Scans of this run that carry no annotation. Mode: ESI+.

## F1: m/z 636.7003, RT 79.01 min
strong (>30%): 618.7524 619.7291
medium (5-30%): 324.3722 352.4183
weak (<5%): 356.4371 576.1613 577.1522 581.3598

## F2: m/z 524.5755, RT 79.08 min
strong (>30%): 506.6509 507.6057
medium (5-30%): 268.3192 296.3642 464.3201 465.1548
weak (<5%): 272.3205 466.4547 481.3706 508.2793

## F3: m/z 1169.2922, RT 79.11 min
strong (>30%): 1151.1648 1152.1587 1169.3011
medium (5-30%): 775.7494 1084.4513 1109.2679 1110.0986 1111.5883 1123.2173 1133.0441
weak (<5%): 373.4162 593.6774 835.8110 1071.1140

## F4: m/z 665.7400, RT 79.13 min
strong (>30%): 609.4617 646.8684 647.8524
medium (5-30%): 352.4238 552.4346 553.4290 608.5395 630.6837 648.7827
weak (<5%): 605.4737 610.3763

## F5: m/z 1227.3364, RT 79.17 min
strong (>30%): 1210.5349
medium (5-30%): 912.8628 1021.1428 1044.0637 1084.6412 1139.3729 1162.0466 1167.5245 1169.2351 1180.7045 1184.2273 1197.4108 1209.4717 1211.3844

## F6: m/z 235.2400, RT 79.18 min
strong (>30%): 118.1225
weak (<5%): 105.0332 179.1064

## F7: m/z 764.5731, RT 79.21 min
strong (>30%): 729.5293 746.7625 747.6744
medium (5-30%): 602.5462 623.6533 641.6556 679.5286 702.8594 704.4297 705.5715 706.4694 721.5139 735.2708 746.0891

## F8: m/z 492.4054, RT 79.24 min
strong (>30%): 432.1798 447.3438 474.3523 475.3687
medium (5-30%): 380.2658 404.4063 407.1581 418.4253 429.3940 433.2483 434.4372 446.1461 448.5210 484.0442

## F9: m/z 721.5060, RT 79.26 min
strong (>30%): 595.4629 661.5908 663.5839 685.7188 702.7931 703.6298 704.6899
medium (5-30%): 465.3685 596.3958 597.6335 636.3353 643.5511 660.9548 676.3562

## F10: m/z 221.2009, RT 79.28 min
strong (>30%): 203.1609
medium (5-30%): 97.0265 118.1279 133.1160 136.1173 137.1315 160.9782 162.1240 165.0537 175.1674 177.1662 179.1852 193.1261 204.1520

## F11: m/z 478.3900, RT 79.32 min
strong (>30%): 322.9144 419.8517
medium (5-30%): 304.9046 360.8377 418.8539
weak (<5%): 97.9274 167.9930 197.0382 359.8445 394.8031 422.7379 423.3043 437.8595 472.8324

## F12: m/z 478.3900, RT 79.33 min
strong (>30%): 418.2152 420.1685 460.3854 461.4221
medium (5-30%): 361.1511 379.2381 393.2356 419.2343 421.2635 433.3643 435.3737 436.3536 437.2690 459.5311

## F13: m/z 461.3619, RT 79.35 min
strong (>30%): 85.0969 99.1004 141.0380 155.1495 289.1349 303.1559 307.1655 321.2635 443.3685
medium (5-30%): 149.0038 288.2545 401.1157 403.3019 444.3796

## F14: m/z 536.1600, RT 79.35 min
strong (>30%): 149.0445 281.0504 299.0610 415.0357 476.8694
medium (5-30%): 167.0550 221.0839 223.0630 320.9184 341.0168 344.9758 359.0274 417.8559 503.1066

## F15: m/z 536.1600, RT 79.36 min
strong (>30%): 503.1357 519.1521
medium (5-30%): 281.0666
weak (<5%): 476.0146 476.9943 517.4709

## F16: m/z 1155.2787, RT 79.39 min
strong (>30%): 920.9061 1076.9875 1096.6853 1137.2638 1138.3815
medium (5-30%): 617.7064 719.8015 931.8857 988.3890 1011.7480 1081.2445 1092.3263 1093.3059 1095.1060

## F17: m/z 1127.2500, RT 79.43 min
strong (>30%): 1109.2659
medium (5-30%): 518.7729 588.8356 737.8033 934.8402 970.9299 1042.3829 1067.1161 1071.1416 1085.4683 1093.4943 1094.3966 1099.2277 1110.3746

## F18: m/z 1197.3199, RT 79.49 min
strong (>30%): 1137.3008 1179.2826 1180.2529
medium (5-30%): 520.6585 698.8138 714.4551 857.7726 863.8630 952.1265 1064.3035 1125.5999 1136.4211 1138.7672 1162.6810

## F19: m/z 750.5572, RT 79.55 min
strong (>30%): 707.6584 732.9102
medium (5-30%): 364.2881 390.2843 577.6066 609.6602 627.6262 663.6998 665.3435 690.7649 691.6727 714.4509 731.9712 733.8325

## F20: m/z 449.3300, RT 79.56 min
strong (>30%): 141.1099 142.1586 289.1329 290.2570 291.2455 389.3524 431.3911
medium (5-30%): 99.0802 309.2666 373.4000 391.3487 413.5093 432.3477 433.2029

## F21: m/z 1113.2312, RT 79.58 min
strong (>30%): 1113.2329
medium (5-30%): 1053.1561 1095.2456 1096.1481 1096.7748
weak (<5%): 449.4406 565.6755 727.8558 774.7786 853.8563 953.0378 1031.6383 1054.9569 1070.0928

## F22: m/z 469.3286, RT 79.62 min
strong (>30%): 329.2315 409.3237 451.3987 452.4863
medium (5-30%): 213.1418 283.3200 312.8663 384.2147 385.2693 408.3520 410.2305 411.3318 433.3683 450.6512

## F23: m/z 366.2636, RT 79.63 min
strong (>30%): 306.1929 348.1867
medium (5-30%): 236.1412 268.3083 305.2498 307.2354 308.2932 310.2467 322.1725 323.2532 324.1913 330.2908 338.4083 349.2142

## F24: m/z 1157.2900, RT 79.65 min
strong (>30%): 1157.2842
medium (5-30%): 607.5174 844.9259 890.7942 925.1189 938.9688 1094.5697 1097.4231 1098.2123 1114.6382 1139.3013
weak (<5%): 972.7109 1072.1526 1124.3427

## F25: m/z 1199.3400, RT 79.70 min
strong (>30%): 850.9106 897.7916 899.7866 921.9281 931.2866 1023.2825 1139.4712 1144.3251 1153.3540 1155.9779 1163.7859 1181.2426 1182.4547 1183.0929

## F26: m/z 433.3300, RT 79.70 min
strong (>30%): 98.9840 210.9498
medium (5-30%): 149.0231 208.9524 320.9172
weak (<5%): 109.1019 212.9462 322.9164

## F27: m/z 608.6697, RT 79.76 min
strong (>30%): 590.7845 591.7784
medium (5-30%): 296.3533 552.3473

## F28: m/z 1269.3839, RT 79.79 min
strong (>30%): 1252.4578 1254.8274
medium (5-30%): 1023.0651 1138.2738 1208.8219 1210.2563 1218.4133 1251.3851
weak (<5%): 725.9520 1109.0824 1130.3544 1157.7566 1197.7518 1211.8647

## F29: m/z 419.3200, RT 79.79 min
strong (>30%): 360.8382
medium (5-30%): 117.0698 149.0230
weak (<5%): 335.8313 359.8447 378.8498

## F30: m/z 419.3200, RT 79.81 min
strong (>30%): 127.1589 275.0905 293.2131 401.3716
medium (5-30%): 117.1553 141.0995 149.0527 221.2538 297.1174 345.2362 359.1707 360.1505 361.1813 402.4211

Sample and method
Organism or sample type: Homo sapiens
Mass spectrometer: LTQ Orbitrap Velos
Extract: MPLEx chloroform/methanol, lipid phase
Treatment: mock infection
Method: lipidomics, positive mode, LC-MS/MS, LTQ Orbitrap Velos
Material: primary human airway epithelial cells
Time: 48 h
Study: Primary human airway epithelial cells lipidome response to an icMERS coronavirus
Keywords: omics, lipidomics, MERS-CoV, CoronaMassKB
